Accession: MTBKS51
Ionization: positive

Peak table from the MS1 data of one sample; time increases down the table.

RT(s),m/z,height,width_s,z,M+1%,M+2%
1060,716.677,1.1e2,17,-,-,-
1060,555.442,9.1e1,18,-,-,-
1060,638.526,7.9e1,3,-,-,-
1060,553.426,7.2e1,4,-,-,-
1060,770.648,5.9e1,3,-,-,-
1060,723.452,5.3e1,3,-,-,-
1060,816.627,4.7e1,7,-,-,-
1060,668.590,1.3e2,4,-,-,-
1060,462.393,1.1e2,11,-,-,-
1060,691.661,8.3e1,8,-,-,-
1060,704.532,5.7e1,6,-,-,-
1060,715.561,5.1e1,4,-,-,-
1060,635.413,3.9e1,2,-,-,-
1061,617.556,1.6e2,8,-,-,-
1061,543.441,1.5e2,5,-,-,-
1061,511.487,1.4e2,10,-,-,-
1061,513.410,1.3e2,8,-,-,-
1061,338.332,5.3e1,5,-,-,-
1061,439.390,1.1e2,14,-,-,-
1061,379.300,8.6e1,13,-,-,-
1061,460.370,7.6e1,8,-,-,-
1061,730.691,7.5e1,10,-,-,-
1061,760.562,5.0e1,4,-,-,-
1061,367.312,5.0e1,6,-,-,-
1062,559.476,1.6e2,11,-,-,-
1062,499.396,1.3e2,13,-,-,-
1062,512.404,1.3e2,12,-,-,-
1062,515.416,1.2e2,11,-,-,-
1062,596.483,8.9e1,9,-,-,-
1062,554.446,6.9e1,6,-,-,-
1062,587.353,5.4e1,4,-,-,-
1062,739.642,4.7e1,6,-,-,-
1062,690.656,1.5e2,14,-,-,-
1062,397.342,1.3e2,6,-,-,-
1062,488.404,1.2e2,18,-,-,-
1062,435.361,9.5e1,12,-,-,-
1062,426.400,8.0e1,4,-,-,-
1062,717.546,7.2e1,5,-,-,-
1062,689.508,5.6e1,3,-,-,-
1062,338.338,5.6e1,8,-,-,-
